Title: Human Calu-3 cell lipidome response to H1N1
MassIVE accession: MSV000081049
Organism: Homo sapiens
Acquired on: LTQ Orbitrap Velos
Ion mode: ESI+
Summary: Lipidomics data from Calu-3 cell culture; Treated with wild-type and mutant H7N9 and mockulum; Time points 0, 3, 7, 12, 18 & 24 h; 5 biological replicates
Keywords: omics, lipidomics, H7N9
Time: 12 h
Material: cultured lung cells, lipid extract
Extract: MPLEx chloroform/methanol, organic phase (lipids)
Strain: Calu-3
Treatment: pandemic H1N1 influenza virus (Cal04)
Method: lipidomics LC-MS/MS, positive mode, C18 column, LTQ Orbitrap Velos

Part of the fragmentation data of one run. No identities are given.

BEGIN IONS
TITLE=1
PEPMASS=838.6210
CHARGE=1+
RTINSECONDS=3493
184.0442 100
463.9464 15
653.8978 49
685.8800 6
715.6693 20
749.1188 21
759.5471 25
816.9010 36
820.9077 22
END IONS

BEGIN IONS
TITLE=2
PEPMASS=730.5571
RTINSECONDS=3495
121.1002 2
184.0711 56
292.2956 2
293.3002 3
339.2853 66
340.2887 100
341.2918 60
390.2731 10
391.2764 17
392.2784 10
712.5499 3
END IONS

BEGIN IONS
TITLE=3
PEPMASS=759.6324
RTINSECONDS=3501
184.0055 100
184.7750 5
292.3465 10
295.3123 3
296.2828 3
346.0770 4
429.1826 4
494.2498 3
561.8943 2
618.6168 63
635.8625 10
700.3877 4
741.6700 11
759.6240 8
END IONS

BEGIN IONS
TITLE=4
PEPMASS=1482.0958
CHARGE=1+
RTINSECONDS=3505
535.6377 7
630.6493 9
720.7393 49
721.7441 58
734.7074 66
735.8589 48
736.8245 20
746.7224 74
747.6842 100
748.8889 13
749.8332 11
750.6975 8
760.7120 21
761.6876 17
887.6118 8
917.7308 9
1422.0449 13
1482.0897 30
END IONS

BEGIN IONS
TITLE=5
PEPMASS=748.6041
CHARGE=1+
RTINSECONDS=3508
184.0189 100
185.0328 28
186.0381 12
END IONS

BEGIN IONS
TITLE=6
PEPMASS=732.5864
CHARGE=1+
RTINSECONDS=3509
176.9546 2
184.0727 12
427.4214 2
428.3070 3
446.3979 3
463.3766 23
464.3706 14
594.8698 2
609.5914 3
612.5829 13
633.7020 9
634.6581 100
635.6496 7
END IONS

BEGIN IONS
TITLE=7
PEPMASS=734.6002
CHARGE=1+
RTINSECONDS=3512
294.3120 100
295.2887 10
296.3459 5
448.3547 5
691.6470 3
END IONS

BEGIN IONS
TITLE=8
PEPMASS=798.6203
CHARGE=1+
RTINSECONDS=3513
184.0204 100
184.9568 26
186.0046 16
532.2806 3
591.6394 12
613.7805 4
626.8864 2
655.7037 2
657.5665 24
675.5292 4
711.5598 2
738.6956 3
739.6361 8
755.6522 21
END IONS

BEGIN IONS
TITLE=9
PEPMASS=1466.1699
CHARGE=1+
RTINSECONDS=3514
718.6874 4
719.6237 6
720.6255 80
721.7768 5
733.6808 2
734.6697 14
744.5715 3
746.6093 100
747.6091 13
760.6693 15
903.7504 6
929.8275 6
1407.0876 9
END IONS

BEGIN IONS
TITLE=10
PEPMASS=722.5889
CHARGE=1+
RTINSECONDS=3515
184.0483 100
185.0910 9
186.1772 7
246.2202 6
377.0796 7
598.4927 22
691.2434 5
704.6990 16
705.7396 45
END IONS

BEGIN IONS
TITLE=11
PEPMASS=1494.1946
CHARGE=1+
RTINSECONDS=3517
720.6237 8
721.6340 7
746.6375 82
747.6146 100
748.6263 18
760.6345 13
761.6644 16
762.6182 3
772.7595 8
773.6595 10
774.7369 2
929.6952 6
930.6720 9
931.7612 2
1434.2562 5
1435.2598 3
END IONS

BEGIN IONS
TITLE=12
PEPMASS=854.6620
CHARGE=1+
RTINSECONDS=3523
184.0174 27
483.0274 37
513.2814 100
605.3618 39
642.7554 8
808.9327 37
836.5447 71
END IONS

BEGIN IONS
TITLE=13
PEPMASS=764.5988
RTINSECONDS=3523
184.0712 100
185.0748 24
186.0755 10
764.6001 3
END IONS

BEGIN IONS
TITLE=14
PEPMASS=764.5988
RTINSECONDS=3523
184.0659 100
185.7999 13
264.2697 39
264.9071 16
293.3037 22
294.2018 21
296.2195 7
426.1443 10
468.1925 26
565.3043 10
566.8101 7
584.6971 44
602.8958 25
618.6860 12
640.5646 9
667.8185 3
741.0287 7
746.5878 13
END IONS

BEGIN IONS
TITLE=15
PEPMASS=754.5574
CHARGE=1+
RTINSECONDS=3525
361.2828 16
362.2800 29
363.2477 13
390.3125 4
392.2941 69
393.3064 100
394.3098 49
613.6008 10
735.6473 14
736.6035 28
END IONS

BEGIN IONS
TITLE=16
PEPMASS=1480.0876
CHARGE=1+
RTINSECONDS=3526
392.3609 13
720.6265 26
721.6277 11
728.6447 15
729.6644 13
734.6476 91
735.6173 27
746.6485 100
747.6344 38
748.7526 20
752.5450 31
753.7009 19
760.6060 32
761.6965 20
762.7150 9
778.6475 10
917.8743 9
979.9216 9
END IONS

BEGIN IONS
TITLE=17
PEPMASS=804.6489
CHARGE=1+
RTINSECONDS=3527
342.6952 8
380.2551 10
390.3307 42
417.4487 8
475.8235 41
489.3339 47
548.2925 18
635.3599 44
663.6770 26
667.3767 34
745.6371 100
END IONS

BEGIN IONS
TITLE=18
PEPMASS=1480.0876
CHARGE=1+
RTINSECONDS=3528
718.6282 9
720.6814 21
721.7231 6
732.7892 17
733.7770 16
734.6339 54
735.6558 12
744.7035 5
746.6348 100
747.6917 25
748.6906 16
758.6136 6
759.8317 7
760.7421 27
762.6958 6
773.8911 6
916.7100 4
929.8280 5
END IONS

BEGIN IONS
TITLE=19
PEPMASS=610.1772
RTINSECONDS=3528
147.0639 2
149.0431 22
167.0535 4
221.0816 34
225.0399 3
239.0920 14
266.9960 8
281.0480 20
283.2597 2
285.0065 39
299.0583 22
326.9622 2
344.9726 7
355.0657 100
400.9799 16
415.0322 10
418.9900 7
END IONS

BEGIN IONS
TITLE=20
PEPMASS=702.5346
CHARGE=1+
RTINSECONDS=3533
339.2962 27
364.2624 100
390.2983 3
392.3045 7
684.5768 14
END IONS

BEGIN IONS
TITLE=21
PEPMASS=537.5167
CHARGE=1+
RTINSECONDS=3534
99.1173 9
113.0797 5
127.0868 6
137.1617 2
141.1443 5
155.1873 10
169.2029 18
193.1432 3
207.2374 7
225.1201 21
225.9386 8
239.2045 15
263.2777 29
281.2674 100
297.2955 49
302.2411 3
485.5334 4
519.4042 3
END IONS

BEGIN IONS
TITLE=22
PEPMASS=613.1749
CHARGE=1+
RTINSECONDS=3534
149.0431 91
221.0815 85
222.0818 57
223.0780 46
281.0482 29
285.0063 76
286.0064 78
287.0036 90
288.0036 43
299.0575 30
300.0584 35
301.0553 41
355.0655 42
356.0661 77
357.0640 94
358.0640 100
402.9774 31
403.9773 44
END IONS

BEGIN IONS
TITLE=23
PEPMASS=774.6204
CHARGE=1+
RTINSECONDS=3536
184.0242 100
185.0405 25
185.9593 10
414.3127 2
481.3566 2
633.5537 7
651.7191 5
731.6238 32
END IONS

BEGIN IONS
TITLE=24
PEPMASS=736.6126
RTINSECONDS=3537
184.0412 4
185.1185 4
292.2630 6
294.3680 20
432.3255 8
551.6165 12
590.7069 77
591.6030 22
612.4020 100
613.1190 15
693.6097 9
END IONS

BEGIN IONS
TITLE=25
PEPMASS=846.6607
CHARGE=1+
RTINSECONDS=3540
184.0552 39
415.4235 3
464.3167 3
466.4114 3
508.2779 3
525.2251 10
562.2990 3
564.3292 10
565.7948 3
580.4449 5
605.8878 4
661.8051 4
662.6259 4
717.9598 5
721.5497 5
786.5884 22
787.7328 100
809.9985 2
END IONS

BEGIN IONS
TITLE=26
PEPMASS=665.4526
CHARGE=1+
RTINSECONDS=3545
184.0710 4
439.1926 4
440.2021 16
441.2047 15
495.2612 14
496.2631 74
497.2664 100
551.3224 3
552.3253 27
553.3281 63
609.3894 12
END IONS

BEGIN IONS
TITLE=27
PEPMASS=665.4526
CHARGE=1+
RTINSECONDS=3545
170.9150 3
238.2660 3
247.9495 9
265.2686 15
288.9827 3
345.1751 3
403.1918 3
418.7020 4
449.4319 5
511.3429 3
553.4937 7
582.1782 3
584.4219 24
608.3444 43
609.5173 100
610.2679 3
647.6987 3
655.3950 6
END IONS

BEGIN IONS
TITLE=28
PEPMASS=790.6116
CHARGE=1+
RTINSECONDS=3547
184.0727 100
184.9906 29
186.0577 11
605.6614 6
END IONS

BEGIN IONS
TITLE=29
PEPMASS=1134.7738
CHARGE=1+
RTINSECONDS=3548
317.8843 8
447.1876 21
467.9149 14
498.4810 18
530.4434 17
607.8478 21
629.5764 7
630.6947 39
659.8357 7
770.7383 12
774.3717 16
972.8950 13
1076.7964 30
1092.5497 14
1116.6696 100
1117.5696 11
1119.0328 9
1124.4298 13
END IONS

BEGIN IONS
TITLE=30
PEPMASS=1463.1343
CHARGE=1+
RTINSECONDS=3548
605.6329 63
606.7710 22
692.6152 24
716.4792 31
717.5203 22
718.6553 84
719.6892 48
732.7859 21
743.9517 53
744.6959 35
745.7646 23
746.9919 51
747.7318 100
773.5078 26
785.8160 22
841.7343 18
1404.1178 25
1445.4141 19
END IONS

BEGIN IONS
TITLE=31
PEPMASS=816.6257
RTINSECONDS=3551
183.9771 100
184.9753 27
185.9971 8
480.2569 2
491.1443 2
506.4474 2
551.5388 2
693.4835 7
757.6599 21
773.4994 4
END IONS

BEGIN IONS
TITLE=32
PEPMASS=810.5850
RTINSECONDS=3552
146.9801 79
184.0711 100
467.2477 2
605.5435 36
627.5247 96
751.5162 64
810.5891 41
END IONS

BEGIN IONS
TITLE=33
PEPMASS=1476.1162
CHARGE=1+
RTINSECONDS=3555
605.6581 41
606.6538 100
607.6499 29
703.7372 8
718.6504 31
729.2764 15
730.7335 30
732.6031 25
744.6300 17
746.7346 31
747.7180 29
748.5033 17
758.6674 30
772.6935 60
956.0187 15
970.9177 9
1433.1215 10
1457.8739 9
END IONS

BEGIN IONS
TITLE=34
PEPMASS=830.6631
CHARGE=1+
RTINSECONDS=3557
459.3196 15
487.1832 9
489.1993 100
490.3526 51
491.2333 64
492.2671 39
534.6180 18
546.2125 18
586.9395 5
707.5568 19
732.6265 14
771.6215 35
799.5104 9
END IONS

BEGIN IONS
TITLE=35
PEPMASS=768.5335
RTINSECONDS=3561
184.0817 5
484.4652 2
563.7128 4
605.6967 7
627.6371 34
645.6292 4
670.4752 2
709.5730 100
710.6216 2
725.6367 88
726.5869 4
END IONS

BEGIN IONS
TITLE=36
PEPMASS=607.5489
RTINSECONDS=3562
135.0235 9
137.0874 7
149.1747 7
151.0679 8
247.1900 14
248.2229 18
249.2382 14
251.2161 7
265.1894 80
266.1829 100
267.1987 70
268.2030 43
269.2658 17
321.2606 15
322.2685 17
323.2508 12
533.5597 28
551.4929 10
END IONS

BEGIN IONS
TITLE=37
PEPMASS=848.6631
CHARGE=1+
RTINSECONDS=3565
184.0723 100
264.1760 8
355.3022 5
563.9885 17
570.6146 3
584.7754 3
592.5128 2
665.6416 6
706.6193 3
750.7506 8
762.3807 5
789.7476 5
830.7007 7
END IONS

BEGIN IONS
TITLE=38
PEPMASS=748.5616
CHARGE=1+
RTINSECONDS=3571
184.0012 66
184.9880 15
185.9866 4
605.5620 11
606.5920 13
607.5953 100
END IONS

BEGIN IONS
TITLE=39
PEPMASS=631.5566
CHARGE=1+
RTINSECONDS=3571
135.0784 7
149.0655 6
151.0834 4
163.0991 5
165.0894 4
179.1302 3
191.1119 3
237.1921 3
247.2289 16
265.2133 76
275.2670 21
293.2575 100
321.2544 17
331.2777 5
349.3000 42
539.5334 3
557.5441 37
575.5876 7
END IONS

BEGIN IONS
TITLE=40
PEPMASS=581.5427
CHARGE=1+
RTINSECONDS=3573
184.1468 2
210.8868 2
287.9820 3
321.8277 8
356.0510 4
417.7877 5
445.1992 3
453.9434 2
470.1096 5
483.4200 9
498.5106 4
504.5237 3
513.7527 4
525.2184 100
526.2541 16
563.5524 18
569.0324 8
END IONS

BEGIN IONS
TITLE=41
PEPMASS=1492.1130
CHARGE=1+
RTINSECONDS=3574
605.5745 49
719.6361 4
720.6365 23
734.7343 5
744.7438 5
745.7751 7
746.6218 100
747.7267 7
748.5718 2
760.7094 16
772.7094 23
773.6949 4
786.7424 3
929.7028 5
955.7384 3
1432.7191 3
END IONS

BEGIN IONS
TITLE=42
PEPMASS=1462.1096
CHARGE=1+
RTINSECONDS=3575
378.7937 15
424.4766 6
605.6211 65
669.0081 14
690.6893 10
692.6621 13
714.8486 5
716.5731 53
718.7104 51
720.4493 5
744.6981 30
746.6629 100
772.8611 15
983.4038 8
1321.1265 8
1324.8062 11
1339.8245 6
1425.7318 9
END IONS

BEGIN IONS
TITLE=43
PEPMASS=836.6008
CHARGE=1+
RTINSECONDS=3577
146.9800 100
184.0710 39
265.2495 2
293.2800 3
467.2476 6
495.2793 2
631.5579 43
653.5393 80
777.5306 20
836.6033 8
END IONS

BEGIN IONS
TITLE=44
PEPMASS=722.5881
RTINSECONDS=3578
184.0622 24
185.1581 4
294.3507 10
373.1896 3
398.3625 5
403.2614 11
419.4301 3
493.7307 7
511.7477 3
518.5983 6
576.6783 8
577.6669 26
598.6566 33
599.6477 100
624.2290 3
624.9236 11
697.4213 4
709.9315 3
END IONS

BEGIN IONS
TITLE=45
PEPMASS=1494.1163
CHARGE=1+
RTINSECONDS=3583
605.5811 9
606.5978 20
607.6500 10
720.6588 19
721.7054 20
722.7012 6
734.6681 15
735.6879 8
746.6707 90
747.6681 100
748.6417 27
760.6976 18
761.7196 13
772.7084 17
773.6913 24
774.7108 10
930.7114 10
1434.2919 7
END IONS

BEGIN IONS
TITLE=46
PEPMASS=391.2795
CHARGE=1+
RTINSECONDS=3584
81.1013 27
91.1259 22
105.1291 31
119.0785 28
131.1246 26
135.1556 41
145.1220 61
159.2028 52
181.1834 26
187.1711 43
195.1869 39
205.2396 23
219.2159 25
235.2898 27
299.3719 84
317.2907 100
373.3180 74
378.1506 20
END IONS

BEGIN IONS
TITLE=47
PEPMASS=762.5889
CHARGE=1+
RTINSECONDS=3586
184.0429 100
185.0869 21
186.0500 4
295.3408 5
296.3343 4
297.3539 4
368.8530 2
511.6728 3
594.0766 4
608.7035 2
609.5656 2
639.6428 5
647.3928 4
665.3953 4
740.4651 3
747.6469 3
END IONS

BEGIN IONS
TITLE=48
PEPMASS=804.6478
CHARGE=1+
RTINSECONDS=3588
91.0534 5
93.0690 4
95.0841 3
107.0845 5
109.0992 3
117.0688 4
119.0841 4
121.1000 4
131.0843 4
184.0712 100
185.0743 9
186.0755 3
294.3125 4
359.2548 7
387.2855 10
392.2872 9
413.3005 22
446.3340 4
END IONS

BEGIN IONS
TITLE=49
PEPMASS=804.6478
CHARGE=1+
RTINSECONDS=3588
184.0166 23
295.2619 14
387.4431 23
392.3983 100
418.3703 11
433.0110 17
522.5948 15
547.5880 23
550.1370 13
601.6296 18
605.6730 29
642.4391 18
682.5128 12
724.9426 11
746.7457 11
761.7555 28
773.9294 17
786.6976 35
END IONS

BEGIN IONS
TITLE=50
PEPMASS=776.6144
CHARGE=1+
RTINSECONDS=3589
95.0846 2
120.9648 12
121.0998 2
124.9986 3
145.9962 2
164.0064 16
184.0712 100
185.0747 16
186.0754 14
187.0795 2
279.2642 2
307.2956 4
465.2303 4
613.5489 3
635.5298 7
733.5059 11
END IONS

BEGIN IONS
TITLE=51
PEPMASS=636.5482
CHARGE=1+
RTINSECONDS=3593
235.1912 8
267.8743 7
279.3197 7
281.2901 9
283.2215 92
294.3499 8
295.3496 8
309.2723 100
354.3019 17
424.5040 7
523.4342 10
576.6750 5
592.5960 11
601.6240 47
617.5458 7
619.0366 57
619.8376 29
620.9856 6
END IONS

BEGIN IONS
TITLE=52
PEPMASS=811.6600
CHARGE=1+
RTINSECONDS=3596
184.0791 48
627.7690 6
628.6964 12
629.6185 12
650.8960 3
689.4950 7
714.6919 8
725.5599 8
753.6309 100
754.5486 7
767.1329 4
789.8834 2
794.8535 7
800.5742 3
END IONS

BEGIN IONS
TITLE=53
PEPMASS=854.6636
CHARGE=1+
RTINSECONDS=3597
184.1062 12
364.1086 9
487.1735 5
490.3593 11
492.4425 9
514.2676 13
516.4220 11
570.3373 5
601.6037 8
656.6031 6
668.4396 7
717.1964 4
795.6687 100
816.8707 23
831.2087 14
835.8955 13
836.6945 9
838.1965 5
END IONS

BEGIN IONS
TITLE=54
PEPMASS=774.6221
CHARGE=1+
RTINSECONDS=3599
183.9812 100
185.0507 24
186.1021 9
633.6807 6
731.5353 11
END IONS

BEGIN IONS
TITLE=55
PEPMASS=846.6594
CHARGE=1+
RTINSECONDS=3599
184.0606 25
208.9246 11
405.2819 15
490.2940 14
562.2736 12
582.1093 13
633.2031 11
683.7495 19
704.8090 28
705.7245 88
723.4341 16
786.5269 23
787.5663 100
797.5179 14
803.7545 38
816.1923 27
828.5156 28
830.0576 12
END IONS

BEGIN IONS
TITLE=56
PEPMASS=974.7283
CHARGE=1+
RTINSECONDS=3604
630.7208 6
631.6295 12
632.6302 17
648.6715 2
649.7757 3
650.7837 4
811.5443 2
956.7693 100
END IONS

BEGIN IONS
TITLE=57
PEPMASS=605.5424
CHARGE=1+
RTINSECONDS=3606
135.0334 3
137.1273 3
149.1421 2
151.1027 2
163.1899 3
165.1805 2
247.1896 10
249.2232 2
265.2060 43
266.2472 3
267.1904 16
282.2950 2
321.2854 5
323.3182 1
341.4024 15
531.4902 7
587.6194 3
605.5337 100
END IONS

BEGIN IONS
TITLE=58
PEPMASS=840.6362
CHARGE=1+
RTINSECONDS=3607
184.0801 100
397.0658 2
437.4021 4
464.3378 3
532.2618 2
550.4589 3
557.1566 5
558.3849 3
573.4124 3
576.5704 4
652.5873 3
655.8349 4
717.5394 13
719.4624 3
724.6439 4
781.6003 6
823.2202 6
END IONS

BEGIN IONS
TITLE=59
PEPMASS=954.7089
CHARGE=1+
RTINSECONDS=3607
252.2660 15
264.2658 100
265.2693 10
282.2760 15
600.6010 2
612.6009 5
614.6164 7
630.6116 7
END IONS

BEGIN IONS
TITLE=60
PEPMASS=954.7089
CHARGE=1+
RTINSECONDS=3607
264.2684 49
366.4492 2
600.7245 7
612.6997 100
613.4618 3
614.7048 18
630.6753 94
631.3561 4
792.7108 11
END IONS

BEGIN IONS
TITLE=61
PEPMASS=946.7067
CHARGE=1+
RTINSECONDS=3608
478.2983 23
556.8650 9
619.3616 9
676.4363 6
788.6713 18
861.5148 19
927.8440 10
928.9290 100
END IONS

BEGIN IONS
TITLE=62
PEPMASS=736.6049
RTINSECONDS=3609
184.0570 22
185.0711 8
259.2579 4
296.3634 5
457.1822 4
589.7858 25
590.6122 95
591.5094 13
611.6638 18
612.5968 100
END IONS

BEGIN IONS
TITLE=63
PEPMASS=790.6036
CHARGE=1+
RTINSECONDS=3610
124.9984 3
184.0709 100
185.0745 32
186.0751 22
187.0793 2
END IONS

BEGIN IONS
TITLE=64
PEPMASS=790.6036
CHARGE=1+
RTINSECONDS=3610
184.0657 100
185.1156 41
186.0108 13
439.1268 6
492.6809 14
504.7356 11
507.4807 12
580.6774 17
605.6638 15
606.5337 55
607.6162 13
611.7043 29
650.5217 35
704.8458 21
732.6847 9
748.7018 5
749.5760 9
755.9606 8
END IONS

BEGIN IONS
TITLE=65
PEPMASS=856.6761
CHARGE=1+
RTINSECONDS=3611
184.0643 100
329.3702 14
393.3885 6
478.3375 4
488.3868 10
563.6271 5
610.5632 3
619.3641 8
630.0144 4
758.7675 7
797.6561 7
812.8689 20
815.5804 14
838.7001 9
845.9160 3
END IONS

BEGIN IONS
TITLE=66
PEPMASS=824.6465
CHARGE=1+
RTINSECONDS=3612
183.9671 100
184.9941 13
186.0761 4
639.6208 8
641.5247 5
681.5889 5
682.5845 8
683.6335 83
765.5674 22
824.6576 22
END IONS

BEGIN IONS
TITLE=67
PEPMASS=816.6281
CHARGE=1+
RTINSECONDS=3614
184.0276 100
185.0222 23
186.0711 11
631.5860 6
693.5773 3
757.4806 8
END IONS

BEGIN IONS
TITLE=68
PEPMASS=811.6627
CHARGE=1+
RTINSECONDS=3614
184.0784 11
185.1025 3
409.4273 2
410.4743 3
526.4257 2
628.5428 15
630.7408 5
631.7982 14
648.6220 4
649.7535 12
751.8895 11
752.5676 100
768.6337 6
793.6957 9
END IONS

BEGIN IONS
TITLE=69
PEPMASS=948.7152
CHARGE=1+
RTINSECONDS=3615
322.0729 15
347.0974 7
490.4071 12
603.4745 9
605.9916 20
622.7561 9
641.4973 11
763.4111 16
825.6176 16
829.7589 7
860.8679 6
862.8369 11
888.9152 11
904.5931 21
914.5615 7
921.9475 11
929.9736 16
930.8058 100
END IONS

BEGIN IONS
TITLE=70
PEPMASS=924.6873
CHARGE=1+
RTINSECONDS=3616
249.9974 33
304.8885 9
384.9493 22
490.5198 31
493.1747 16
546.2888 24
586.6098 33
630.7640 33
668.2844 64
704.8787 16
814.7698 51
864.5118 67
881.7247 100
902.6797 19
905.8545 83
906.9501 84
END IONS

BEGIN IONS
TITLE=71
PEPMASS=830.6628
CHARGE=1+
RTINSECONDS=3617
99.0430 8
100.0746 3
114.0899 2
124.9981 2
184.0709 100
185.0743 6
280.2971 3
282.3115 2
296.3279 3
338.3374 4
563.0432 12
564.0532 2
606.0848 8
END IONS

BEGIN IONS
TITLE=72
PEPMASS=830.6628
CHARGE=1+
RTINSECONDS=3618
164.1666 4
184.1191 7
369.3687 6
445.1110 8
488.8613 3
490.3097 3
492.2501 9
550.2687 10
563.2578 54
579.1208 5
606.1354 100
607.2460 12
711.3995 6
771.7577 30
772.6730 12
812.5847 12
813.8629 11
END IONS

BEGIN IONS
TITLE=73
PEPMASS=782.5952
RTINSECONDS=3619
146.9800 36
184.0711 56
264.2654 5
390.3035 3
391.3109 2
392.3199 2
418.3347 3
577.4689 2
577.5527 29
599.4736 10
599.5490 10
723.5229 100
782.5947 28
END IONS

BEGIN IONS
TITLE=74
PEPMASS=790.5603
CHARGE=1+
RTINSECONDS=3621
183.9991 100
185.0295 23
186.0163 12
605.5531 36
649.5954 3
747.4906 4
END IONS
